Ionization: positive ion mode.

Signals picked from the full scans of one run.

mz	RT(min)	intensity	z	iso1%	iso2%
172.133	22.77	1.0e4	-	-	-
772.266	22.80	2.5e4	-	-	-
224.185	22.83	1.6e4	-	-	-
781.328	22.86	3.2e4	-	-	-
1123.598	22.86	1.5e4	-	-	-
1495.813	22.89	2.0e4	-	-	-
189.017	22.89	1.2e4	-	-	-
249.206	22.94	1.7e4	-	-	-
306.091	22.97	3.7e4	-	-	-
394.113	22.97	2.9e4	-	-	-
914.350	22.97	1.7e4	-	-	-
914.317	22.97	1.3e4	-	-	-
142.097	22.97	9.4e3	-	-	-
377.046	22.97	5.7e3	-	-	-
869.271	23.00	2.2e4	-	-	-
834.407	23.00	1.4e4	-	-	-
1102.620	23.00	9.0e3	-	-	-
143.118	23.03	1.6e4	-	-	-
540.926	23.03	8.9e3	-	-	-
376.022	23.03	7.2e3	-	-	-
612.290	23.06	7.6e3	-	-	-
727.259	23.09	3.0e4	-	-	-
320.112	23.09	1.9e4	-	-	-
188.016	23.09	1.7e4	-	-	-
382.029	23.09	1.6e4	-	-	-
469.339	23.09	9.0e3	-	-	-
188.019	23.13	1.7e4	-	-	-
811.902	23.13	1.0e4	-	-	-
143.118	23.18	1.5e4	-	-	-
380.037	23.18	1.3e4	-	-	-
304.644	23.18	7.2e3	-	-	-
189.020	23.18	5.6e3	-	-	-
559.363	23.21	7.8e3	-	-	-
469.347	23.21	7.5e3	-	-	-
540.594	23.21	6.7e3	-	-	-
265.580	23.31	1.9e4	-	-	-
1120.648	23.31	5.1e3	-	-	-
224.185	23.34	1.7e4	-	-	-
195.087	23.34	1.6e4	-	-	-
378.018	23.34	6.4e3	-	-	-
336.105	23.37	3.0e4	-	-	-
353.126	23.37	2.4e4	-	-	-
336.100	23.37	2.4e4	-	-	-
713.135	23.37	2.1e4	-	-	-
711.138	23.37	1.9e4	-	-	-
612.288	23.37	1.1e4	-	-	-
304.645	23.37	7.0e3	-	-	-
811.876	23.42	7.0e3	-	-	-
188.021	23.45	6.8e3	-	-	-
541.280	23.48	2.9e4	-	-	-
381.035	23.48	2.4e4	-	-	-
810.452	23.48	9.1e3	-	-	-
1118.763	23.48	7.9e3	-	-	-
235.173	23.51	5.9e3	-	-	-
551.853	23.55	1.4e4	-	-	-
117.591	23.55	9.0e3	-	-	-
382.029	23.58	1.9e4	-	-	-
249.206	23.63	1.4e4	-	-	-
380.040	23.63	1.1e4	-	-	-
385.160	23.63	1.0e4	-	-	-
1101.764	23.67	8.4e3	-	-	-
304.634	23.70	1.7e4	-	-	-
1140.654	23.70	1.2e4	-	-	-
189.018	23.70	1.1e4	-	-	-
834.407	23.70	8.8e3	-	-	-
198.185	23.74	1.4e4	-	-	-
188.020	23.77	1.7e4	-	-	-
609.316	23.77	5.3e3	-	-	-
294.264	23.81	1.2e4	-	-	-
1102.620	23.81	8.3e3	-	-	-
609.235	23.81	8.2e3	-	-	-
223.518	23.81	5.8e3	-	-	-
142.097	23.86	1.4e4	-	-	-
117.590	23.86	1.1e4	-	-	-
143.118	23.86	9.6e3	-	-	-
405.201	23.86	6.8e3	-	-	-
236.114	23.86	6.5e3	-	-	-
540.926	23.90	8.0e3	-	-	-
1123.599	23.90	7.1e3	-	-	-
405.460	23.90	6.4e3	-	-	-
539.626	23.93	1.4e4	-	-	-
224.185	23.97	1.5e4	-	-	-
304.634	24.00	1.9e4	-	-	-
540.604	24.00	1.6e4	-	-	-
772.266	24.03	2.4e4	-	-	-
249.206	24.03	1.3e4	-	-	-
1118.764	24.03	8.7e3	-	-	-
531.170	24.09	3.1e4	-	-	-
382.029	24.09	1.7e4	-	-	-
381.035	24.12	2.6e4	-	-	-
195.087	24.12	1.5e4	-	-	-
143.118	24.12	1.1e4	-	-	-
811.902	24.12	1.1e4	-	-	-
188.019	24.16	1.8e4	-	-	-
223.516	24.16	1.2e4	-	-	-
199.029	24.16	8.9e3	-	-	-
1146.752	24.19	2.1e4	-	-	-
224.011	24.19	6.9e3	-	-	-
359.748	24.26	1.4e4	-	-	-
1121.730	24.26	1.4e4	-	-	-
215.851	24.26	1.3e4	-	-	-
198.185	24.31	1.3e4	-	-	-
540.593	24.31	8.9e3	-	-	-
142.097	24.35	1.2e4	-	-	-
188.016	24.38	1.8e4	-	-	-
405.460	24.38	5.7e3	-	-	-
818.412	24.42	2.3e4	-	-	-
224.185	24.42	1.3e4	-	-	-
1119.764	24.42	8.1e3	-	-	-
834.406	24.45	9.9e3	-	-	-
1140.653	24.45	9.1e3	-	-	-
249.206	24.49	1.8e4	-	-	-
189.017	24.49	1.1e4	-	-	-
727.363	24.49	1.0e4	-	-	-
304.646	24.49	8.4e3	-	-	-
810.954	24.49	6.7e3	-	-	-
380.022	24.54	2.0e4	-	-	-
405.447	24.54	1.2e4	-	-	-
269.812	24.54	1.1e4	-	-	-
559.362	24.54	9.5e3	-	-	-
117.590	24.58	9.8e3	-	-	-
539.627	24.61	1.6e4	-	-	-
611.263	24.61	6.7e3	-	-	-
381.035	24.65	2.8e4	-	-	-
380.037	24.65	1.4e4	-	-	-
294.264	24.65	8.8e3	-	-	-
609.234	24.65	8.1e3	-	-	-
188.016	24.77	1.8e4	-	-	-
143.118	24.77	1.7e4	-	-	-
810.452	24.77	8.9e3	-	-	-
811.877	24.77	7.9e3	-	-	-
470.356	24.84	2.9e4	-	-	-
304.646	24.84	8.1e3	-	-	-
812.418	24.87	1.2e4	-	-	-
189.017	24.87	1.1e4	-	-	-
818.913	24.91	1.6e4	-	-	-
188.019	24.94	1.7e4	-	-	-
405.196	24.94	1.5e4	-	-	-
405.201	24.94	7.1e3	-	-	-
1123.594	24.94	6.4e3	-	-	-
1121.731	24.99	1.4e4	-	-	-
117.590	24.99	1.1e4	-	-	-
727.363	24.99	1.1e4	-	-	-
541.281	25.03	2.3e4	-	-	-
381.035	25.06	2.4e4	-	-	-
608.136	25.06	2.0e4	-	-	-
224.185	25.06	1.5e4	-	-	-
811.903	25.13	1.4e4	-	-	-
223.512	25.13	1.2e4	-	-	-
380.037	25.16	1.3e4	-	-	-
559.363	25.16	1.0e4	-	-	-
978.262	25.21	3.6e4	-	-	-
195.087	25.21	1.3e4	-	-	-
309.997	25.21	1.3e4	-	-	-
368.615	25.25	1.4e4	-	-	-
368.609	25.25	1.1e4	-	-	-
469.339	25.25	1.1e4	-	-	-
376.020	25.25	5.1e3	-	-	-
188.019	25.28	1.9e4	-	-	-
474.233	25.28	1.1e4	-	-	-
235.173	25.28	7.6e3	-	-	-
405.459	25.28	6.6e3	-	-	-
811.401	25.32	2.9e4	-	-	-
224.185	25.32	1.9e4	-	-	-
199.029	25.32	1.2e4	-	-	-
142.097	25.32	1.1e4	-	-	-
811.876	25.35	8.6e3	-	-	-
223.510	25.35	8.5e3	-	-	-
381.035	25.43	2.6e4	-	-	-
540.928	25.43	7.9e3	-	-	-
188.021	25.47	8.0e3	-	-	-
304.646	25.47	7.2e3	-	-	-
1495.818	25.50	1.7e4	-	-	-
1104.702	25.50	9.0e3	-	-	-
1119.767	25.50	7.3e3	-	-	-
707.203	25.54	1.1e4	-	-	-
405.209	25.54	7.3e3	-	-	-
707.185	25.57	1.7e4	-	-	-
382.029	25.61	2.2e4	-	-	-
143.118	25.66	1.4e4	-	-	-
610.210	25.66	1.3e4	-	-	-
609.234	25.66	8.6e3	-	-	-
309.997	25.70	1.4e4	-	-	-
266.239	25.70	5.0e3	-	-	-
978.323	25.73	2.6e4	-	-	-
1124.599	25.73	7.4e3	-	-	-
188.016	25.77	2.0e4	-	-	-
541.280	25.77	2.0e4	-	-	-
249.206	25.77	1.6e4	-	-	-
1147.756	25.77	1.2e4	-	-	-
812.419	25.77	9.4e3	-	-	-
469.347	25.77	8.2e3	-	-	-
610.296	25.80	1.4e4	-	-	-
189.018	25.80	1.3e4	-	-	-
559.341	25.80	5.1e3	-	-	-
726.345	25.96	5.7e3	-	-	-
405.447	25.99	8.4e3	-	-	-
195.088	26.03	1.6e4	-	-	-
380.037	26.03	1.4e4	-	-	-
143.118	26.03	1.0e4	-	-	-
241.074	26.03	8.6e3	-	-	-
294.263	26.03	6.9e3	-	-	-
379.043	26.03	5.2e3	-	-	-
381.035	26.06	2.6e4	-	-	-
224.185	26.06	1.9e4	-	-	-
539.625	26.06	1.6e4	-	-	-
1121.730	26.06	1.6e4	-	-	-
142.097	26.06	1.1e4	-	-	-
179.875	26.06	9.3e3	-	-	-
117.590	26.06	8.2e3	-	-	-
1102.624	26.06	8.0e3	-	-	-
540.604	26.11	1.4e4	-	-	-
612.289	26.11	9.1e3	-	-	-
609.234	26.15	7.8e3	-	-	-
117.589	26.18	1.0e4	-	-	-
834.406	26.18	9.4e3	2	112	-
304.646	26.18	8.1e3	-	-	-
309.997	26.22	1.2e4	-	-	-
1123.598	26.22	1.0e4	-	-	-
189.018	26.25	1.2e4	-	-	-
1140.654	26.25	1.1e4	-	-	-
188.019	26.29	1.7e4	-	-	-
359.749	26.29	1.4e4	-	-	-
224.011	26.34	1.0e4	-	-	-
142.097	26.41	9.7e3	-	-	-
493.117	26.41	7.4e3	-	-	-
224.185	26.45	3.4e4	-	-	-
602.310	26.45	3.2e4	-	-	-
382.029	26.45	2.3e4	-	-	-
249.206	26.45	1.6e4	-	-	-
818.913	26.45	1.5e4	-	-	-
559.363	26.45	1.2e4	-	-	-
1101.766	26.45	9.5e3	-	-	-
810.954	26.45	8.6e3	-	-	-
381.035	26.48	2.9e4	-	-	-
812.420	26.48	1.2e4	-	-	-
207.159	26.51	1.4e4	-	-	-
610.305	26.57	9.6e3	-	-	-
381.035	26.60	3.0e4	-	-	-
117.590	26.60	9.3e3	-	-	-
304.644	26.60	6.7e3	-	-	-
539.617	26.63	1.5e4	-	-	-
309.997	26.63	1.3e4	-	-	-
612.288	26.63	1.3e4	-	-	-
405.447	26.63	1.1e4	-	-	-
405.209	26.63	1.0e4	-	-	-
551.351	26.67	2.4e4	-	-	-
377.032	26.67	1.5e4	-	-	-
142.097	26.72	1.2e4	-	-	-
117.590	26.72	1.1e4	-	-	-
382.029	26.79	2.1e4	-	-	-
308.000	26.79	1.7e4	-	-	-
143.118	26.79	1.4e4	-	-	-
188.020	26.79	1.4e4	-	-	-
359.742	26.79	1.2e4	-	-	-
195.087	26.83	1.2e4	-	-	-
269.811	26.83	1.2e4	-	-	-
405.200	26.83	9.5e3	-	-	-
609.235	26.83	6.6e3	-	-	-
188.019	26.86	1.8e4	-	-	-
405.451	26.86	6.3e3	-	-	-
189.018	26.90	1.5e4	-	-	-
405.447	26.95	1.1e4	-	-	-
1132.737	26.98	1.4e4	-	-	-
241.074	26.98	1.2e4	-	-	-
469.347	27.02	8.2e3	-	-	-
304.645	27.02	6.6e3	-	-	-
189.019	27.02	5.8e3	-	-	-
381.035	27.05	2.8e4	-	-	-
540.604	27.05	1.3e4	-	-	-
195.087	27.05	1.1e4	-	-	-
810.452	27.05	9.5e3	2	94	-
811.877	27.05	8.6e3	-	-	-
540.621	27.05	5.9e3	-	-	-
495.113	27.09	1.2e4	-	-	-
236.114	27.09	1.1e4	-	-	-
641.270	27.12	1.4e4	-	-	-
117.590	27.12	1.0e4	-	-	-
1124.596	27.12	8.1e3	-	-	-
143.118	27.18	1.0e4	-	-	-
405.208	27.21	1.2e4	-	-	-
207.159	27.21	9.3e3	-	-	-
249.206	27.25	2.0e4	-	-	-
811.400	27.28	3.2e4	-	-	-
382.029	27.28	2.2e4	-	-	-
727.328	27.28	7.3e3	-	-	-
726.343	27.28	6.8e3	-	-	-
495.114	27.28	6.3e3	-	-	-
381.035	27.32	2.3e4	-	-	-
195.087	27.41	1.5e4	-	-	-
539.624	27.44	1.5e4	-	-	-
198.185	27.44	1.0e4	-	-	-
1101.735	27.44	9.6e3	-	-	-
612.288	27.44	9.1e3	-	-	-
189.017	27.47	7.7e3	-	-	-
380.037	27.51	1.2e4	-	-	-
117.590	27.51	1.0e4	-	-	-
540.928	27.51	1.0e4	-	-	-
1119.648	27.54	1.6e4	-	-	-
249.206	27.54	1.4e4	-	-	-
188.021	27.54	1.2e4	-	-	-
812.419	27.58	1.4e4	-	-	-
469.347	27.58	9.7e3	-	-	-
381.035	27.63	2.7e4	-	-	-
382.029	27.63	1.2e4	-	-	-
143.118	27.66	1.6e4	-	-	-
309.997	27.70	1.4e4	-	-	-
241.074	27.70	1.4e4	-	-	-
1104.703	27.70	1.2e4	-	-	-
559.363	27.73	7.6e3	-	-	-
224.012	27.85	7.1e3	-	-	-
1147.757	27.89	1.3e4	-	-	-
811.440	27.89	6.9e3	-	-	-
304.634	27.92	2.1e4	-	-	-
223.505	27.92	9.8e3	-	-	-
609.234	27.92	9.4e3	-	-	-
267.235	27.92	9.2e3	-	-	-
381.035	27.96	2.5e4	-	-	-
1118.763	27.96	1.1e4	-	-	-
612.288	27.96	1.0e4	-	-	-
117.590	27.99	1.2e4	-	-	-
610.210	27.99	1.2e4	-	-	-
189.018	27.99	1.2e4	-	-	-
610.305	27.99	7.7e3	-	-	-
249.206	28.03	2.0e4	-	-	-
309.997	28.03	1.2e4	-	-	-
198.185	28.03	1.1e4	-	-	-
304.646	28.03	8.7e3	-	-	-
607.264	28.03	7.5e3	-	-	-
376.021	28.03	7.3e3	-	-	-
308.000	28.08	1.3e4	-	-	-
143.118	28.12	1.7e4	-	-	-
540.604	28.12	1.2e4	-	-	-
612.208	28.15	1.9e4	-	-	-
405.447	28.22	1.1e4	-	-	-
469.347	28.22	9.1e3	-	-	-
199.029	28.26	1.6e4	-	-	-
189.018	28.26	8.9e3	-	-	-
377.046	28.26	7.5e3	-	-	-
470.356	28.35	2.7e4	-	-	-
224.011	28.35	8.9e3	-	-	-
143.118	28.38	1.4e4	-	-	-
304.644	28.38	9.5e3	-	-	-
391.284	28.38	6.8e3	-	-	-
195.087	28.45	1.4e4	-	-	-
189.017	28.45	1.2e4	-	-	-
381.035	28.49	2.8e4	-	-	-
224.185	28.49	1.6e4	-	-	-
811.900	28.49	1.3e4	-	-	-
241.074	28.49	1.3e4	-	-	-
1102.622	28.54	1.1e4	-	-	-
1495.836	28.58	1.6e4	-	-	-
611.276	28.58	6.6e3	-	-	-
379.043	28.58	5.9e3	-	-	-
267.236	28.65	8.5e3	-	-	-
117.589	28.68	1.3e4	-	-	-
811.877	28.68	9.0e3	-	-	-
142.097	28.72	1.0e4	-	-	-
405.201	28.72	6.8e3	-	-	-
551.852	28.77	2.0e4	-	-	-
612.288	28.77	1.2e4	-	-	-
189.020	28.77	9.1e3	-	-	-
382.029	28.80	2.4e4	-	-	-
559.362	28.80	1.1e4	-	-	-
142.097	28.84	1.1e4	-	-	-
117.590	28.91	1.2e4	-	-	-
188.016	28.94	2.0e4	-	-	-
382.028	28.94	1.5e4	-	-	-
469.339	28.94	9.6e3	-	-	-
1118.644	29.00	2.2e4	-	-	-
540.927	29.00	9.1e3	-	-	-
308.000	29.03	1.2e4	-	-	-
189.015	29.07	1.4e4	-	-	-
405.208	29.07	1.1e4	-	-	-
405.459	29.07	6.4e3	-	-	-
810.937	29.10	1.5e4	-	-	-
382.029	29.14	1.9e4	-	-	-
380.036	29.14	1.5e4	-	-	-
610.295	29.14	1.2e4	-	-	-
143.118	29.14	1.0e4	-	-	-
381.035	29.17	2.8e4	-	-	-
308.000	29.22	1.3e4	-	-	-
224.185	29.26	1.6e4	-	-	-
1119.769	29.29	7.4e3	-	-	-
223.509	29.36	1.0e4	-	-	-
224.012	29.36	9.4e3	-	-	-
559.341	29.36	6.7e3	-	-	-
235.173	29.36	6.6e3	-	-	-
1104.702	29.40	8.9e3	-	-	-
559.863	29.40	5.7e3	-	-	-
540.604	29.45	1.9e4	-	-	-
541.614	29.45	1.3e4	-	-	-
143.118	29.45	1.1e4	-	-	-
304.645	29.45	7.4e3	-	-	-
249.206	29.49	1.5e4	-	-	-
189.018	29.49	1.1e4	-	-	-
610.305	29.52	7.9e3	-	-	-
377.046	29.52	5.8e3	-	-	-
1147.755	29.59	1.1e4	-	-	-
236.185	29.59	9.8e3	-	-	-
